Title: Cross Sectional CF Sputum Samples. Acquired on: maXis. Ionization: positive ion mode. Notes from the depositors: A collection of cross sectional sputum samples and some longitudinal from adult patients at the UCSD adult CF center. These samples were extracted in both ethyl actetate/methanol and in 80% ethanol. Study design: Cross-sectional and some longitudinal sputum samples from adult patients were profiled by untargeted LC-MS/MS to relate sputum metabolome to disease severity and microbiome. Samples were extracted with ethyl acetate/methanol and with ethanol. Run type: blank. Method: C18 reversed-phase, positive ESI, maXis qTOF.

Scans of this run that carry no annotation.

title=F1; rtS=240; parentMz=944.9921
m/z=944.994; height=999
m/z=931.672; height=948
m/z=675.945; height=822
m/z=189.027; height=809
m/z=152.034; height=758
m/z=353.222; height=758
m/z=452.956; height=758
m/z=350.210; height=721
m/z=532.249; height=721
m/z=356.987; height=708
m/z=486.234; height=683
m/z=663.879; height=683
m/z=698.478; height=683
m/z=399.158; height=670

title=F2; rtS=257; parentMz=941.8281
m/z=224.144; height=999
m/z=658.227; height=930
m/z=337.266; height=888
m/z=447.998; height=888
m/z=168.008; height=721
m/z=195.094; height=721
m/z=939.352; height=721
m/z=756.896; height=694
m/z=292.900; height=666
m/z=589.943; height=666
m/z=654.021; height=666
m/z=862.885; height=652
m/z=817.728; height=611
m/z=743.052; height=597

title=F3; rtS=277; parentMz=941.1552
m/z=726.638; height=999
m/z=168.069; height=961
m/z=366.142; height=874
m/z=168.018; height=762
m/z=221.053; height=737
m/z=321.147; height=737
m/z=101.061; height=724
m/z=190.106; height=724
m/z=679.837; height=724
m/z=175.017; height=712
m/z=855.293; height=699
m/z=437.736; height=674
m/z=821.644; height=674
m/z=880.876; height=674

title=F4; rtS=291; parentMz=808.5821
m/z=184.049; height=999
m/z=542.327; height=199
m/z=231.046; height=188
m/z=146.038; height=180
m/z=347.091; height=175
m/z=365.264; height=175
m/z=176.042; height=172
m/z=593.371; height=164
m/z=146.957; height=158
m/z=387.078; height=158
m/z=627.991; height=158
m/z=348.812; height=156
m/z=623.484; height=156
m/z=227.167; height=150

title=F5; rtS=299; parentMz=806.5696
m/z=184.049; height=999
m/z=750.512; height=205
m/z=80.916; height=203
m/z=555.039; height=185
m/z=393.290; height=178
m/z=283.132; height=164
m/z=124.970; height=155
m/z=203.004; height=155
m/z=146.954; height=150
m/z=283.183; height=148
m/z=748.502; height=148
m/z=806.560; height=145
m/z=129.076; height=141
m/z=133.060; height=141

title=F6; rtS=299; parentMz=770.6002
m/z=184.049; height=999
m/z=185.052; height=316
m/z=124.968; height=212
m/z=110.042; height=163
m/z=338.267; height=143
m/z=238.070; height=141
m/z=381.097; height=141
m/z=770.610; height=135
m/z=264.253; height=133
m/z=275.986; height=133
m/z=284.982; height=133
m/z=252.241; height=128
m/z=386.984; height=128
m/z=380.985; height=126

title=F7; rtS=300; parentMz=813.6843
m/z=184.051; height=999
m/z=756.544; height=221
m/z=199.159; height=169
m/z=605.098; height=169
m/z=277.319; height=149
m/z=162.023; height=142
m/z=198.990; height=142
m/z=237.037; height=133
m/z=757.558; height=133
m/z=109.066; height=129
m/z=133.990; height=129
m/z=783.219; height=126
m/z=212.935; height=124
m/z=254.139; height=124

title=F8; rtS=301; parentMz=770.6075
m/z=184.050; height=999
m/z=385.269; height=191
m/z=150.010; height=160
m/z=562.878; height=158
m/z=453.225; height=156
m/z=86.060; height=147
m/z=93.033; height=145
m/z=120.047; height=143
m/z=617.509; height=141
m/z=185.064; height=137
m/z=225.089; height=134
m/z=768.576; height=134
m/z=469.021; height=128
m/z=610.573; height=128

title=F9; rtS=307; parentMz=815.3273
m/z=184.050; height=999
m/z=815.325; height=144
m/z=530.975; height=130
m/z=185.056; height=125
m/z=78.043; height=109
m/z=499.282; height=107
m/z=198.959; height=105
m/z=255.812; height=105
m/z=526.326; height=104
m/z=249.021; height=99
m/z=146.948; height=94
m/z=168.027; height=92
m/z=635.536; height=92
m/z=542.752; height=91

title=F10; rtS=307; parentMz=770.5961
m/z=184.051; height=999
m/z=185.052; height=138
m/z=324.207; height=109
m/z=195.072; height=107
m/z=629.476; height=107
m/z=516.259; height=101
m/z=149.108; height=93
m/z=337.269; height=93
m/z=63.059; height=91
m/z=744.033; height=91
m/z=169.073; height=90
m/z=207.980; height=90
m/z=189.065; height=88
m/z=267.251; height=88

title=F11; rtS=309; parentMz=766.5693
m/z=184.050; height=999
m/z=374.663; height=164
m/z=660.007; height=151
m/z=140.128; height=146
m/z=131.947; height=144
m/z=461.880; height=140
m/z=625.524; height=140
m/z=242.164; height=137
m/z=86.063; height=131
m/z=326.933; height=131
m/z=622.339; height=129
m/z=146.955; height=126
m/z=351.927; height=126
m/z=517.516; height=126

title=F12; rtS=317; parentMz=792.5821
m/z=184.051; height=999
m/z=606.545; height=179
m/z=339.279; height=135
m/z=605.550; height=103
m/z=483.233; height=89
m/z=603.545; height=87
m/z=352.266; height=86
m/z=296.175; height=81
m/z=168.049; height=80
m/z=155.044; height=79
m/z=631.544; height=77
m/z=468.329; height=76
m/z=152.127; height=71
m/z=234.157; height=70

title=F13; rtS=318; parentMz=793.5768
m/z=184.051; height=999
m/z=124.969; height=256
m/z=194.980; height=139
m/z=605.542; height=139
m/z=101.085; height=129
m/z=186.060; height=120
m/z=546.241; height=120
m/z=620.016; height=120
m/z=700.381; height=120
m/z=167.953; height=118
m/z=235.161; height=118
m/z=289.203; height=116
m/z=637.427; height=114
m/z=662.154; height=114

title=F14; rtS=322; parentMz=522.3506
m/z=184.050; height=999
m/z=337.087; height=186
m/z=185.053; height=163
m/z=124.969; height=160
m/z=350.366; height=147
m/z=104.073; height=132
m/z=120.931; height=109
m/z=385.269; height=109
m/z=320.093; height=100
m/z=339.282; height=98
m/z=186.060; height=93
m/z=383.231; height=93
m/z=352.994; height=91
m/z=502.326; height=91

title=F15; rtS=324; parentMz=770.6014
m/z=184.050; height=999
m/z=185.057; height=116
m/z=124.971; height=108
m/z=186.055; height=106
m/z=264.252; height=90
m/z=265.311; height=89
m/z=183.775; height=82
m/z=97.067; height=78
m/z=770.597; height=72
m/z=654.418; height=71
m/z=122.947; height=66
m/z=592.229; height=65
m/z=265.269; height=63
m/z=271.162; height=63

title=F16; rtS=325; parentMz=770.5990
m/z=184.051; height=999
m/z=770.606; height=452
m/z=768.577; height=160
m/z=292.091; height=158
m/z=725.545; height=130
m/z=626.534; height=124
m/z=185.071; height=118
m/z=79.024; height=112
m/z=534.752; height=108
m/z=628.575; height=104
m/z=121.065; height=101
m/z=229.065; height=101
m/z=363.008; height=99
m/z=385.280; height=99

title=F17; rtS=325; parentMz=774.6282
m/z=184.051; height=999
m/z=385.263; height=185
m/z=770.611; height=113
m/z=185.051; height=112
m/z=163.981; height=104
m/z=194.981; height=95
m/z=774.633; height=90
m/z=264.255; height=83
m/z=390.257; height=81
m/z=150.984; height=77
m/z=126.022; height=72
m/z=152.935; height=68
m/z=198.024; height=67
m/z=324.763; height=67

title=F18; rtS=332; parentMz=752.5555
m/z=184.050; height=999
m/z=361.261; height=222
m/z=146.951; height=145
m/z=362.265; height=129
m/z=609.518; height=118
m/z=302.961; height=117
m/z=556.192; height=115
m/z=308.704; height=110
m/z=387.279; height=110
m/z=390.323; height=110
m/z=573.491; height=110
m/z=693.506; height=106
m/z=95.052; height=101
m/z=110.076; height=98

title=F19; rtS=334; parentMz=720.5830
m/z=184.051; height=999
m/z=542.487; height=154
m/z=361.265; height=141
m/z=282.260; height=123
m/z=489.426; height=114
m/z=310.870; height=112
m/z=364.319; height=112
m/z=241.228; height=109
m/z=663.439; height=109
m/z=337.058; height=106
m/z=177.085; height=104
m/z=187.061; height=102
m/z=577.510; height=102
m/z=664.485; height=101

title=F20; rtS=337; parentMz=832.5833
m/z=184.050; height=999
m/z=832.584; height=327
m/z=236.215; height=142
m/z=273.998; height=142
m/z=122.086; height=131
m/z=645.472; height=131
m/z=163.124; height=120
m/z=173.099; height=120
m/z=771.473; height=120
m/z=146.953; height=118
m/z=369.230; height=116
m/z=164.911; height=113
m/z=183.177; height=113
m/z=185.050; height=113

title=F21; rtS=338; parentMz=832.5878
m/z=184.051; height=999
m/z=207.980; height=148
m/z=691.597; height=126
m/z=146.955; height=124
m/z=567.354; height=120
m/z=647.491; height=120
m/z=573.483; height=118
m/z=97.961; height=116
m/z=388.182; height=116
m/z=87.063; height=111
m/z=173.060; height=109
m/z=832.580; height=109
m/z=536.068; height=107
m/z=492.458; height=103

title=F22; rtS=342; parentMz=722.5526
m/z=184.050; height=999
m/z=666.477; height=706
m/z=542.487; height=631
m/z=543.485; height=399
m/z=722.553; height=316
m/z=337.264; height=216
m/z=189.142; height=187
m/z=520.496; height=175
m/z=668.484; height=152
m/z=666.554; height=150
m/z=361.310; height=146
m/z=361.261; height=129
m/z=355.996; height=127
m/z=118.930; height=123

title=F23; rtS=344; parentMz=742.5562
m/z=184.051; height=999
m/z=725.552; height=198
m/z=185.051; height=146
m/z=601.515; height=110
m/z=594.403; height=106
m/z=602.520; height=106
m/z=599.527; height=92
m/z=742.565; height=69
m/z=168.049; height=67
m/z=648.299; height=67
m/z=651.060; height=67
m/z=339.275; height=66
m/z=723.539; height=64
m/z=112.862; height=63

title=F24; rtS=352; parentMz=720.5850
m/z=184.050; height=999
m/z=664.463; height=105
m/z=542.496; height=93
m/z=520.489; height=86
m/z=86.060; height=80
m/z=185.053; height=76
m/z=666.470; height=75
m/z=145.069; height=74
m/z=576.508; height=74
m/z=718.595; height=74
m/z=399.230; height=72
m/z=124.971; height=68
m/z=149.104; height=68
m/z=399.111; height=65

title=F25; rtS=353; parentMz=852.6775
m/z=184.050; height=999
m/z=250.235; height=139
m/z=808.005; height=138
m/z=185.054; height=128
m/z=251.238; height=114
m/z=726.553; height=92
m/z=137.101; height=90
m/z=783.565; height=83
m/z=725.569; height=82
m/z=782.560; height=80
m/z=506.491; height=75
m/z=264.261; height=69
m/z=662.415; height=69
m/z=723.645; height=67

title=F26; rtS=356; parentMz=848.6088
m/z=184.050; height=999
m/z=250.234; height=608
m/z=506.487; height=405
m/z=831.612; height=245
m/z=507.492; height=229
m/z=488.474; height=169
m/z=614.174; height=155
m/z=184.090; height=152
m/z=782.569; height=146
m/z=366.150; height=144
m/z=846.619; height=144
m/z=239.216; height=138
m/z=710.445; height=138
m/z=256.057; height=134

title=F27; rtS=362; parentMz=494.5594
m/z=494.557; height=999
m/z=184.051; height=84
m/z=185.071; height=75
m/z=270.297; height=73
m/z=193.067; height=70
m/z=158.079; height=69
m/z=337.090; height=69
m/z=179.158; height=67
m/z=243.267; height=64
m/z=267.102; height=63
m/z=363.185; height=63
m/z=223.107; height=62
m/z=349.165; height=62
m/z=343.177; height=59

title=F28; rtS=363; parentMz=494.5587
m/z=494.561; height=999
m/z=243.270; height=109
m/z=84.040; height=78
m/z=184.054; height=64
m/z=487.173; height=59
m/z=123.101; height=57
m/z=242.263; height=55
m/z=265.259; height=52
m/z=466.158; height=50
m/z=286.296; height=48
m/z=270.301; height=47
m/z=267.092; height=41
m/z=472.334; height=41
m/z=190.937; height=39

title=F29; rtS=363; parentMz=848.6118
m/z=184.049; height=999
m/z=506.485; height=645
m/z=250.235; height=543
m/z=507.494; height=306
m/z=185.049; height=199
m/z=830.602; height=178
m/z=251.240; height=154
m/z=489.478; height=131
m/z=488.482; height=115
m/z=99.921; height=101
m/z=238.231; height=96
m/z=219.166; height=95
m/z=848.622; height=92
m/z=524.491; height=91

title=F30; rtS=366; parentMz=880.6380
m/z=184.049; height=999
m/z=556.530; height=560
m/z=538.515; height=384
m/z=282.262; height=292
m/z=557.528; height=277
m/z=603.529; height=254
m/z=725.556; height=196
m/z=625.542; height=171
m/z=558.530; height=156
m/z=133.057; height=134
m/z=286.966; height=132
m/z=601.515; height=130
m/z=814.440; height=124
m/z=605.539; height=122

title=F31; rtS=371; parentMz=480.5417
m/z=480.543; height=999
m/z=180.167; height=166
m/z=353.966; height=158
m/z=339.284; height=154
m/z=159.056; height=117
m/z=317.056; height=117
m/z=219.113; height=115
m/z=151.047; height=112
m/z=379.182; height=112
m/z=242.802; height=102
m/z=350.221; height=95
m/z=131.060; height=84
m/z=139.083; height=78
m/z=467.730; height=78

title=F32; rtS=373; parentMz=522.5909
m/z=522.592; height=999
m/z=340.274; height=143
m/z=494.475; height=123
m/z=350.368; height=121
m/z=464.701; height=121
m/z=461.970; height=117
m/z=184.047; height=111
m/z=167.961; height=107
m/z=506.603; height=105
m/z=478.576; height=103
m/z=283.240; height=101
m/z=514.523; height=99
m/z=465.224; height=95
m/z=368.375; height=89

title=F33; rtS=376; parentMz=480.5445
m/z=480.538; height=999
m/z=337.094; height=105
m/z=181.060; height=97
m/z=338.098; height=97
m/z=219.125; height=89
m/z=359.271; height=89
m/z=89.020; height=85
m/z=239.123; height=82
m/z=256.277; height=82
m/z=242.260; height=79
m/z=116.076; height=76
m/z=295.198; height=74
m/z=462.821; height=72
m/z=271.306; height=71

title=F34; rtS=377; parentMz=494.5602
m/z=494.560; height=999
m/z=242.267; height=83
m/z=490.170; height=31
m/z=298.225; height=30
m/z=492.549; height=30
m/z=222.252; height=29
m/z=251.109; height=29
m/z=416.850; height=28
m/z=473.912; height=28
m/z=184.051; height=26
m/z=357.972; height=26
m/z=268.292; height=24
m/z=270.297; height=24
m/z=320.275; height=24

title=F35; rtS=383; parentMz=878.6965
m/z=184.050; height=999
m/z=536.496; height=249
m/z=876.680; height=180
m/z=264.250; height=122
m/z=537.499; height=117
m/z=556.529; height=113
m/z=808.572; height=105
m/z=518.485; height=103
m/z=557.528; height=103
m/z=185.052; height=101
m/z=539.513; height=101
m/z=874.665; height=95
m/z=600.506; height=83
m/z=750.503; height=83

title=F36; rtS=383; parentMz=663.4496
m/z=184.050; height=999
m/z=495.262; height=236
m/z=551.330; height=146
m/z=252.149; height=136
m/z=607.383; height=131
m/z=477.345; height=125
m/z=259.271; height=117
m/z=496.264; height=117
m/z=440.201; height=115
m/z=572.307; height=108
m/z=187.097; height=106
m/z=363.094; height=106
m/z=195.130; height=102
m/z=124.052; height=100

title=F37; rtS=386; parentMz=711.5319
m/z=184.050; height=999
m/z=528.469; height=511
m/z=185.053; height=299
m/z=653.471; height=287
m/z=669.221; height=197
m/z=667.235; height=187
m/z=711.533; height=174
m/z=534.480; height=162
m/z=124.966; height=158
m/z=652.457; height=158
m/z=651.441; height=154
m/z=575.502; height=143
m/z=146.953; height=133
m/z=262.248; height=133

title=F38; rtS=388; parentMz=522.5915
m/z=522.591; height=999
m/z=184.050; height=58
m/z=465.232; height=46
m/z=194.096; height=39
m/z=117.049; height=38
m/z=133.060; height=38
m/z=520.568; height=38
m/z=191.089; height=37
m/z=502.392; height=37
m/z=154.945; height=36
m/z=283.248; height=36
m/z=335.152; height=36
m/z=212.089; height=35
m/z=246.799; height=35

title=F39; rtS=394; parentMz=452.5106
m/z=452.512; height=999
m/z=341.309; height=129
m/z=257.280; height=127
m/z=200.176; height=118
m/z=247.221; height=113
m/z=251.169; height=108
m/z=256.296; height=101
m/z=198.164; height=97
m/z=256.274; height=97
m/z=203.016; height=95
m/z=321.183; height=92
m/z=214.074; height=88
m/z=335.126; height=88
m/z=411.377; height=88

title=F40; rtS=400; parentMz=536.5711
m/z=536.567; height=999
m/z=282.261; height=563
m/z=281.283; height=423
m/z=354.352; height=329
m/z=299.295; height=262
m/z=493.556; height=216
m/z=264.251; height=207
m/z=521.054; height=204
m/z=124.092; height=189
m/z=265.256; height=189
m/z=249.138; height=186
m/z=179.150; height=183
m/z=274.143; height=183
m/z=402.410; height=183

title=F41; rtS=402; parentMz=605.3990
m/z=605.394; height=999
m/z=493.268; height=229
m/z=225.059; height=177
m/z=603.500; height=156
m/z=603.430; height=138
m/z=130.024; height=124
m/z=321.118; height=117
m/z=351.207; height=113
m/z=494.285; height=112
m/z=517.154; height=112
m/z=588.538; height=107
m/z=217.113; height=105
m/z=227.058; height=105
m/z=389.385; height=105

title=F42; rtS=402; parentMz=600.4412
m/z=225.057; height=999
m/z=281.125; height=272
m/z=197.060; height=264
m/z=179.045; height=158
m/z=177.088; height=156
m/z=207.042; height=142
m/z=208.041; height=131
m/z=488.287; height=110
m/z=163.053; height=92
m/z=120.844; height=90
m/z=243.118; height=85
m/z=289.199; height=84
m/z=84.051; height=80
m/z=442.311; height=80

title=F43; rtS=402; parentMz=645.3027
m/z=645.308; height=999
m/z=643.519; height=246
m/z=278.996; height=145
m/z=176.136; height=116
m/z=318.196; height=108
m/z=215.108; height=106
m/z=184.052; height=103
m/z=97.032; height=102
m/z=572.398; height=102
m/z=141.048; height=100
m/z=252.244; height=100
m/z=267.075; height=99
m/z=337.185; height=99
m/z=186.038; height=97

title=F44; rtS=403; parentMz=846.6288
m/z=184.050; height=999
m/z=846.621; height=138
m/z=787.560; height=100
m/z=808.007; height=81
m/z=279.075; height=74
m/z=185.056; height=71
m/z=844.625; height=66
m/z=843.639; height=52
m/z=186.059; height=48
m/z=786.533; height=48
m/z=165.139; height=47
m/z=221.121; height=47
m/z=117.059; height=45
m/z=506.480; height=45

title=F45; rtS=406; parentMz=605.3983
m/z=605.400; height=999
m/z=225.056; height=457
m/z=545.374; height=196
m/z=207.044; height=176
m/z=493.275; height=155
m/z=161.033; height=140
m/z=226.058; height=126
m/z=179.047; height=113
m/z=227.067; height=103
m/z=546.384; height=89
m/z=433.247; height=85
m/z=419.236; height=69
m/z=180.031; height=66
m/z=243.072; height=66

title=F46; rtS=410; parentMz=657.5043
m/z=657.507; height=999
m/z=361.259; height=324
m/z=337.269; height=311
m/z=225.058; height=279
m/z=179.074; height=165
m/z=573.340; height=165
m/z=191.135; height=157
m/z=579.592; height=155
m/z=192.159; height=152
m/z=137.104; height=148
m/z=226.062; height=146
m/z=450.193; height=144
m/z=107.051; height=141
m/z=409.314; height=139

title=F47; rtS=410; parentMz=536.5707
m/z=536.571; height=999
m/z=282.265; height=438
m/z=299.293; height=214
m/z=270.301; height=126
m/z=307.094; height=126
m/z=432.256; height=125
m/z=355.051; height=110
m/z=534.600; height=110
m/z=95.052; height=105
m/z=140.149; height=105
m/z=281.269; height=105
m/z=443.511; height=105
m/z=165.818; height=102
m/z=170.976; height=102

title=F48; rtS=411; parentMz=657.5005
m/z=657.506; height=999
m/z=225.056; height=356
m/z=377.249; height=261
m/z=335.238; height=211
m/z=338.265; height=187
m/z=543.411; height=177
m/z=339.281; height=163
m/z=177.090; height=159
m/z=337.255; height=159
m/z=223.127; height=149
m/z=161.038; height=137
m/z=116.036; height=135
m/z=226.058; height=133
m/z=159.091; height=127

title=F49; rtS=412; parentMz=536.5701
m/z=536.571; height=999
m/z=282.264; height=619
m/z=299.296; height=233
m/z=283.273; height=161
m/z=281.279; height=160
m/z=284.282; height=157
m/z=254.228; height=106
m/z=268.286; height=95
m/z=333.320; height=95
m/z=340.346; height=95
m/z=520.577; height=95
m/z=221.133; height=92
m/z=191.080; height=90
m/z=203.898; height=90

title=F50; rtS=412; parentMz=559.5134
m/z=559.515; height=999
m/z=113.026; height=156
m/z=447.283; height=150
m/z=154.985; height=148
m/z=557.464; height=130
m/z=403.288; height=123
m/z=515.321; height=121
m/z=368.310; height=117
m/z=404.407; height=115
m/z=541.554; height=115
m/z=117.053; height=105
m/z=262.231; height=105
m/z=556.548; height=105
m/z=365.348; height=101

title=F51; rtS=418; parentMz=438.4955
m/z=438.496; height=999
m/z=270.302; height=117
m/z=259.079; height=104
m/z=214.230; height=103
m/z=201.071; height=91
m/z=256.207; height=91
m/z=177.096; height=86
m/z=167.825; height=84
m/z=231.200; height=83
m/z=381.175; height=83
m/z=331.145; height=79
m/z=159.031; height=77
m/z=133.037; height=76
m/z=199.119; height=74

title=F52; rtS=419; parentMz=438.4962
m/z=438.497; height=999
m/z=186.202; height=104
m/z=85.063; height=54
m/z=286.094; height=52
m/z=284.275; height=51
m/z=100.052; height=50
m/z=394.237; height=46
m/z=271.300; height=45
m/z=313.164; height=44
m/z=208.181; height=43
m/z=314.336; height=43
m/z=133.055; height=41
m/z=393.334; height=41
m/z=215.228; height=40

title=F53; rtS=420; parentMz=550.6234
m/z=550.625; height=999
m/z=309.270; height=96
m/z=548.603; height=91
m/z=283.247; height=76
m/z=306.135; height=74
m/z=444.199; height=74
m/z=97.040; height=72
m/z=271.310; height=64
m/z=471.358; height=64
m/z=225.020; height=63
m/z=296.245; height=63
m/z=282.284; height=62
m/z=311.286; height=61
m/z=268.282; height=59

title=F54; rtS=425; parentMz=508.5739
m/z=508.576; height=999
m/z=506.561; height=184
m/z=152.124; height=88
m/z=210.970; height=84
m/z=242.272; height=83
m/z=176.081; height=82
m/z=271.290; height=74
m/z=95.050; height=73
m/z=255.037; height=72
m/z=158.127; height=69
m/z=142.912; height=67
m/z=256.247; height=67
m/z=503.373; height=67
m/z=242.277; height=64

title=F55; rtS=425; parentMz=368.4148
m/z=368.415; height=999
m/z=161.104; height=245
m/z=106.037; height=171
m/z=206.035; height=169
m/z=234.093; height=160
m/z=229.061; height=158
m/z=133.089; height=139
m/z=175.120; height=139
m/z=221.039; height=139
m/z=228.215; height=134
m/z=93.035; height=130
m/z=162.110; height=130
m/z=109.068; height=128
m/z=133.064; height=126

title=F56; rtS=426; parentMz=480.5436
m/z=480.545; height=999
m/z=256.249; height=56
m/z=242.280; height=51
m/z=228.211; height=42
m/z=478.937; height=38
m/z=227.181; height=31
m/z=257.257; height=29
m/z=265.250; height=29
m/z=256.282; height=27
m/z=254.273; height=26
m/z=282.311; height=26
m/z=94.031; height=26
m/z=228.248; height=26
m/z=284.280; height=25

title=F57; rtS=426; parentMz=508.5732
m/z=508.574; height=999
m/z=506.562; height=201
m/z=271.301; height=158
m/z=256.249; height=132
m/z=242.261; height=120
m/z=284.287; height=115
m/z=505.329; height=105
m/z=270.299; height=92
m/z=103.107; height=78
m/z=256.280; height=78
m/z=466.507; height=74
m/z=257.254; height=72
m/z=428.317; height=72
m/z=389.299; height=70

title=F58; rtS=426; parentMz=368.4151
m/z=368.414; height=999
m/z=107.053; height=158
m/z=91.018; height=125
m/z=173.980; height=100
m/z=147.092; height=98
m/z=187.124; height=98
m/z=281.093; height=94
m/z=366.257; height=91
m/z=233.202; height=89
m/z=121.067; height=84
m/z=135.086; height=78
m/z=181.132; height=78
m/z=173.105; height=77
m/z=202.919; height=76

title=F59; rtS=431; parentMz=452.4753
m/z=452.473; height=999
m/z=228.210; height=139
m/z=200.178; height=136
m/z=256.244; height=110
m/z=133.057; height=88
m/z=284.288; height=86
m/z=128.082; height=85
m/z=378.150; height=82
m/z=257.258; height=80
m/z=88.038; height=76
m/z=450.468; height=70
m/z=274.963; height=69
m/z=435.390; height=69
m/z=102.057; height=68

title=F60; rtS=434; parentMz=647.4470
m/z=647.443; height=999
m/z=535.315; height=234
m/z=149.031; height=231
m/z=262.220; height=214
m/z=199.097; height=211
m/z=182.030; height=200
m/z=385.214; height=197
m/z=264.260; height=191
m/z=435.319; height=186
m/z=608.517; height=186
m/z=86.058; height=183
m/z=265.255; height=177
m/z=94.965; height=175
m/z=536.316; height=175

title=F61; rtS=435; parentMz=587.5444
m/z=587.546; height=999
m/z=177.067; height=154
m/z=185.066; height=140
m/z=281.160; height=140
m/z=288.879; height=138
m/z=522.513; height=138
m/z=105.075; height=136
m/z=283.246; height=136
m/z=380.249; height=136
m/z=187.078; height=131
m/z=527.341; height=129
m/z=585.520; height=129
m/z=177.088; height=124
m/z=307.093; height=124

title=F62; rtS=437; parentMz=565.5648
m/z=310.296; height=999
m/z=282.265; height=488
m/z=283.268; height=399
m/z=311.303; height=240
m/z=281.279; height=222
m/z=327.326; height=207
m/z=523.559; height=180
m/z=299.293; height=169
m/z=309.307; height=164
m/z=284.289; height=158
m/z=155.082; height=138
m/z=404.376; height=136
m/z=191.048; height=131
m/z=270.267; height=127

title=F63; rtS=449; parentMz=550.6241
m/z=550.622; height=999
m/z=298.327; height=88
m/z=283.246; height=85
m/z=310.289; height=79
m/z=548.561; height=79
m/z=195.097; height=73
m/z=268.243; height=68
m/z=311.275; height=67
m/z=296.244; height=66
m/z=299.331; height=65
m/z=396.403; height=65
m/z=270.295; height=63
m/z=271.296; height=61
m/z=376.208; height=61

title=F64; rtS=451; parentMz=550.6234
m/z=550.624; height=999
m/z=298.333; height=132
m/z=547.478; height=73
m/z=311.280; height=60
m/z=309.305; height=59
m/z=452.461; height=57
m/z=532.571; height=57
m/z=83.044; height=51
m/z=211.071; height=49
m/z=349.117; height=49
m/z=546.227; height=49
m/z=438.444; height=47
m/z=271.277; height=46
m/z=163.083; height=44

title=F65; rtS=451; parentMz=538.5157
m/z=264.253; height=999
m/z=536.572; height=558
m/z=282.265; height=290
m/z=265.256; height=228
m/z=262.237; height=155
m/z=283.269; height=127
m/z=252.250; height=123
m/z=236.227; height=96
m/z=253.253; height=69
m/z=284.284; height=64
m/z=298.293; height=63
m/z=263.237; height=55
m/z=518.483; height=52
m/z=490.503; height=47

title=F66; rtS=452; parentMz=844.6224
m/z=184.050; height=999
m/z=844.618; height=337
m/z=146.955; height=194
m/z=782.520; height=194
m/z=786.548; height=183
m/z=786.596; height=180
m/z=780.553; height=173
m/z=841.606; height=173
m/z=785.551; height=155
m/z=279.070; height=152
m/z=784.565; height=136
m/z=787.559; height=134
m/z=842.603; height=124
m/z=86.057; height=122

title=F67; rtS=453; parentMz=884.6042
m/z=184.050; height=999
m/z=625.518; height=260
m/z=830.563; height=233
m/z=880.737; height=221
m/z=816.571; height=214
m/z=492.412; height=209
m/z=349.124; height=201
m/z=494.565; height=184
m/z=773.519; height=177
m/z=86.061; height=174
m/z=755.555; height=165
m/z=818.602; height=157
m/z=141.093; height=155
m/z=623.099; height=152

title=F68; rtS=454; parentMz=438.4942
m/z=438.494; height=999
m/z=215.239; height=115
m/z=255.110; height=113
m/z=95.046; height=111
m/z=325.694; height=106
m/z=149.028; height=104
m/z=290.116; height=90
m/z=214.237; height=88
m/z=402.338; height=83
m/z=256.111; height=75
m/z=380.197; height=74
m/z=212.089; height=66
m/z=242.266; height=66
m/z=253.268; height=65

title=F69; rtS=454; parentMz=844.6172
m/z=184.050; height=999
m/z=844.615; height=264
m/z=841.579; height=209
m/z=786.568; height=204
m/z=146.955; height=185
m/z=785.544; height=176
m/z=279.070; height=172
m/z=784.547; height=145
m/z=185.052; height=143
m/z=781.512; height=135
m/z=787.580; height=131
m/z=784.588; height=129
m/z=783.576; height=117
m/z=297.086; height=97

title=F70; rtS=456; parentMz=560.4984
m/z=560.497; height=999
m/z=558.478; height=190
m/z=282.264; height=164
m/z=420.292; height=147
m/z=259.147; height=132
m/z=279.263; height=123
m/z=336.387; height=123
m/z=345.941; height=117
m/z=555.209; height=114
m/z=498.676; height=106
m/z=288.103; height=104
m/z=324.315; height=104
m/z=251.094; height=99
m/z=545.504; height=99

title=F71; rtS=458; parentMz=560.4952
m/z=560.497; height=999
m/z=558.488; height=128
m/z=289.115; height=84
m/z=501.327; height=82
m/z=114.058; height=80
m/z=234.168; height=78
m/z=97.057; height=73
m/z=165.085; height=69
m/z=428.448; height=67
m/z=499.038; height=65
m/z=355.261; height=60
m/z=436.842; height=57
m/z=442.377; height=57
m/z=285.005; height=56

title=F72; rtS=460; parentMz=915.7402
m/z=469.358; height=999
m/z=470.361; height=337
m/z=471.359; height=115
m/z=466.529; height=115
m/z=368.443; height=61
m/z=780.533; height=54
m/z=321.229; height=52
m/z=494.558; height=52
m/z=912.618; height=48
m/z=185.050; height=46
m/z=356.187; height=46
m/z=234.881; height=45
m/z=729.459; height=45
m/z=794.637; height=45

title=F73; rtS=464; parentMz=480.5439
m/z=480.542; height=999
m/z=228.211; height=90
m/z=197.004; height=84
m/z=196.068; height=81
m/z=158.938; height=79
m/z=472.394; height=79
m/z=200.013; height=75
m/z=237.053; height=73
m/z=212.219; height=70
m/z=403.380; height=70
m/z=184.047; height=67
m/z=333.040; height=66
m/z=189.988; height=65
m/z=339.009; height=65

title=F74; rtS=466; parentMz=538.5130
m/z=264.253; height=999
m/z=265.254; height=343
m/z=282.267; height=294
m/z=252.247; height=154
m/z=266.260; height=80
m/z=536.573; height=76
m/z=264.296; height=67
m/z=177.101; height=64
m/z=228.938; height=58
m/z=283.277; height=55
m/z=514.310; height=55
m/z=108.993; height=53
m/z=262.232; height=53
m/z=263.252; height=52

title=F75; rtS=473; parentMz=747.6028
m/z=184.049; height=999
m/z=361.262; height=436
m/z=185.053; height=172
m/z=124.968; height=137
m/z=603.528; height=100
m/z=390.271; height=82
m/z=605.550; height=80
m/z=362.262; height=77
m/z=604.540; height=75
m/z=521.857; height=74
m/z=364.239; height=73
m/z=121.036; height=67
m/z=744.583; height=67
m/z=151.125; height=61
